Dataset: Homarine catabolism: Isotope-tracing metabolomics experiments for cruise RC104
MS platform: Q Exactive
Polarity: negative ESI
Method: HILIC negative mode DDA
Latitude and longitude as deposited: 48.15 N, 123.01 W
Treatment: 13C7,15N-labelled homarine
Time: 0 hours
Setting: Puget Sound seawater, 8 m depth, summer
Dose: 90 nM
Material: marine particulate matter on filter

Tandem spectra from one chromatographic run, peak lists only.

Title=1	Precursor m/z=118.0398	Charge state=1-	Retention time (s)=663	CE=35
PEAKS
118.040 -> 999,
74.023 -> 702,
72.008 -> 666,
74.032 -> 527,
64.018 -> 499,
91.029 -> 448,
77.013 -> 438,
72.897 -> 231,
61.918 -> 179
$$$$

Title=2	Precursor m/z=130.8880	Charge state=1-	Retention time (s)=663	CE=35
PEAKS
130.888 -> 999,
131.035 -> 5
$$$$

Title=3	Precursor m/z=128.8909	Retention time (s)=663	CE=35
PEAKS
128.891 -> 999
$$$$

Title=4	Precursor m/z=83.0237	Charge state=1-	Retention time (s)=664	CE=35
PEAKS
83.024 -> 999,
66.958 -> 10,
59.905 -> 6,
56.000 -> 6,
57.042 -> 6
$$$$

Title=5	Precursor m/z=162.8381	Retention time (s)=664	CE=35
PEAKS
162.838 -> 999,
121.051 -> 18
$$$$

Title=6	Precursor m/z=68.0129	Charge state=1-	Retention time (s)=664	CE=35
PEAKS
68.013 -> 999,
50.002 -> 289,
66.401 -> 23,
53.767 -> 22
$$$$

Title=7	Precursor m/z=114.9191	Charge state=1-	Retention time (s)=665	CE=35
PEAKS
114.919 -> 999,
71.013 -> 115,
71.049 -> 32,
59.013 -> 11,
104.877 -> 9,
65.904 -> 8,
60.973 -> 7
$$$$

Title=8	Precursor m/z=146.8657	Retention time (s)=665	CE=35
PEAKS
146.866 -> 999,
105.045 -> 6
$$$$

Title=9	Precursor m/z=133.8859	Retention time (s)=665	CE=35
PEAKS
133.886 -> 999,
107.024 -> 9,
65.013 -> 7,
99.925 -> 5
$$$$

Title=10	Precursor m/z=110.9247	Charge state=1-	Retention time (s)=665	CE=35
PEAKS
110.925 -> 999,
104.878 -> 7,
80.077 -> 7
$$$$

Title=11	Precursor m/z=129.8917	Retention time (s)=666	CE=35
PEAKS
129.892 -> 999,
65.013 -> 9
$$$$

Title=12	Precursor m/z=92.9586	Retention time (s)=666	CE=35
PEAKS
92.959 -> 999,
65.013 -> 114,
74.989 -> 45
$$$$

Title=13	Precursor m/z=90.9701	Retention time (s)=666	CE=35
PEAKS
90.970 -> 999,
74.990 -> 83,
50.002 -> 70,
64.018 -> 13,
82.907 -> 9
$$$$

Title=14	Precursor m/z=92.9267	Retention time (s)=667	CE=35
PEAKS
92.927 -> 999,
73.010 -> 50,
65.013 -> 42,
65.997 -> 21
$$$$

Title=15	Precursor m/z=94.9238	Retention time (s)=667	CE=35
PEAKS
76.969 -> 999,
94.924 -> 77
$$$$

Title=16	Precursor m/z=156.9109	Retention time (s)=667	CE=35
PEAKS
61.987 -> 999,
156.911 -> 390,
93.053 -> 52
$$$$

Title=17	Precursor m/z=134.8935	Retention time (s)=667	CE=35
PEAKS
134.893 -> 999,
75.007 -> 47,
99.924 -> 27
$$$$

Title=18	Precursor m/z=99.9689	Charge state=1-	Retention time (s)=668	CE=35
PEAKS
58.029 -> 999,
60.932 -> 269
$$$$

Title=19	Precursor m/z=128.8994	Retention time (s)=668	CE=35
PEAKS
128.891 -> 999
$$$$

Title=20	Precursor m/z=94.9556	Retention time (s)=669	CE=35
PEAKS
76.969 -> 999,
94.956 -> 33
$$$$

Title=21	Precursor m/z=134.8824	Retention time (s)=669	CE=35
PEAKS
134.883 -> 999,
75.008 -> 38,
99.925 -> 23
$$$$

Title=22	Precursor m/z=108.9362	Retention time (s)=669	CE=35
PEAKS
67.029 -> 999,
82.029 -> 292,
108.936 -> 209,
68.013 -> 159,
79.029 -> 98,
58.029 -> 77,
65.013 -> 57,
64.018 -> 47,
72.061 -> 42,
50.002 -> 39
$$$$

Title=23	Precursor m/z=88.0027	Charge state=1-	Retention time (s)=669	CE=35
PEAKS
88.003 -> 999,
69.077 -> 90,
66.088 -> 88
$$$$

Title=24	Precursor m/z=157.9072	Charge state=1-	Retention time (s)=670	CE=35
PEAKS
61.987 -> 999,
157.907 -> 691
$$$$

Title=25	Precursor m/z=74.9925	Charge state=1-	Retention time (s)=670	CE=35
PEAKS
74.993 -> 999,
74.939 -> 8
$$$$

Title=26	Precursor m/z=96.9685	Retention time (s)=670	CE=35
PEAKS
72.960 -> 999,
72.987 -> 947,
72.997 -> 942,
50.762 -> 935
$$$$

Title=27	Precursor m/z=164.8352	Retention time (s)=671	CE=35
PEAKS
164.836 -> 999,
121.028 -> 88,
61.987 -> 21,
149.008 -> 20,
82.040 -> 20,
75.007 -> 19
$$$$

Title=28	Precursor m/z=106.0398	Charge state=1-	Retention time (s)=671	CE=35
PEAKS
106.040 -> 999,
65.013 -> 150,
64.018 -> 113,
59.995 -> 17,
79.029 -> 8
$$$$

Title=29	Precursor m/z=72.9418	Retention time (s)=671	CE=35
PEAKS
72.942 -> 999,
69.169 -> 51,
69.527 -> 49,
55.869 -> 48,
60.362 -> 45
$$$$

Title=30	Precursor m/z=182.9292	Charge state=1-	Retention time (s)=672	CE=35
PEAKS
61.987 -> 999,
182.929 -> 471
$$$$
